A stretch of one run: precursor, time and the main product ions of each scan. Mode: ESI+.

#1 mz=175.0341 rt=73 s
88.9689 13
97.0079 24
106.9922 56
125.0025 100
128.9508 61
135.9451 20
146.9612 26
158.0026 33
158.9613 10
175.0340 25

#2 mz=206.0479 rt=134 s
58.0511 6
70.9129 7
84.9601 100
91.0545 9
101.8750 6
102.9706 15
116.0529 11
125.9861 22
143.9965 40
184.9691 10

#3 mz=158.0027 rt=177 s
55.9351 25
72.0814 16
90.9770 37
97.0079 49
106.9922 92
113.9638 44
125.0025 100
128.9507 42
131.9742 18
135.9453 22

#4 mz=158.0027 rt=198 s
55.9351 20
72.0814 26
90.9770 57
97.0079 54
98.0968 16
106.9921 89
113.9639 36
125.0025 100
128.9507 34
131.9742 20

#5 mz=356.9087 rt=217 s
80.9486 7
82.9455 6
88.9539 5
90.9770 100
220.9343 63
232.0230 5
288.9214 26
293.9093 5

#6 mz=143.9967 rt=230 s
58.0659 5
62.9297 4
72.0813 15
84.9601 44
100.1123 100
102.9705 6
103.9559 7
114.1152 27
120.0236 10
121.9662 35

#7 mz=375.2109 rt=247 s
61.0181 7
74.9324 7
79.0068 6
80.9484 11
82.9454 8
88.9077 6
90.9771 42
145.8657 8
173.9403 8
375.2113 100

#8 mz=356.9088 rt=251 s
80.9483 11
82.9455 6
90.9771 100
96.9221 8
172.0125 4
175.8347 4
189.1594 4
220.9344 55
288.9212 30
349.6952 5

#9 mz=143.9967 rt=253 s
62.9297 9
72.0814 16
84.9602 31
98.0967 4
100.1124 100
102.9704 5
103.9559 15
114.1153 20
120.0237 7
121.9662 69

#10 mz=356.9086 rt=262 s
73.0101 4
80.9484 8
82.9455 8
90.9771 100
96.9221 8
128.8647 4
219.1678 4
220.9342 65
288.9212 25
289.1393 5

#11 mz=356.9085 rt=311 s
80.9484 18
82.9452 8
90.9770 100
96.9222 6
168.9188 6
199.8217 5
220.9344 46
288.9210 20
338.3186 5
338.7187 5

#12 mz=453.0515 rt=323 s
80.9483 3
90.9771 24
100.0996 3
203.0828 4
252.0204 3
269.2962 3
381.6609 4
385.0640 100
386.0667 27
387.0598 4

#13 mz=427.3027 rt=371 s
65.9857 2
80.9484 9
81.0702 3
90.9771 17
93.9023 2
96.9222 5
264.3233 3
341.8398 3
352.0919 3
427.3026 100

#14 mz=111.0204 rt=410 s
70.0658 6
77.9995 6
87.0045 100
88.0046 92
89.0024 37
90.9481 4
96.0096 18
97.0098 63
98.0075 26
106.0150 5

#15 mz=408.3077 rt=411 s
81.0190 86
89.0602 14
90.9772 21
94.0267 40
150.0889 13
164.1047 17
206.1515 20
221.1751 19
250.1772 100
266.1724 30

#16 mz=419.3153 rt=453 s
57.0706 41
70.0191 5
71.0861 99
72.0893 5
85.1016 43
101.0427 5
149.0233 100
150.0265 11
167.0335 8
260.9878 5

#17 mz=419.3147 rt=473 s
57.0706 27
71.0861 51
72.0895 3
85.1016 36
149.0232 100
150.0265 11

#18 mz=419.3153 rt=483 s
57.0706 28
71.0861 52
85.1016 31
149.0232 100
150.0264 10
170.1169 3
331.0038 4

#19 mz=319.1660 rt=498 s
90.9771 9
182.8943 2
184.8887 65
213.1131 2
252.8761 8
319.1660 100

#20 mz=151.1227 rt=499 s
88.0047 100
89.0023 27
97.0098 55
98.0076 18
100.0141 29
111.0203 30
115.9642 38
128.0192 14
133.9745 23
151.1228 12

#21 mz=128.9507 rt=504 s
77.9992 6
86.0068 7
87.0044 100
96.0096 13
111.9684 5
112.9669 3
113.9638 65

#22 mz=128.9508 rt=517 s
77.9993 6
86.0068 6
87.0045 100
96.0097 13
111.9685 4
113.9638 63

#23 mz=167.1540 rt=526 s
84.9601 100
102.9705 21
120.9808 10
125.9862 4
128.0192 3
143.9966 6
146.0295 5
167.1540 19

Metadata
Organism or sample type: Homo sapiens
MS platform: Q Exactive
Material: blood plasma
Study: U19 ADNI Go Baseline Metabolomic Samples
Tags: plasma
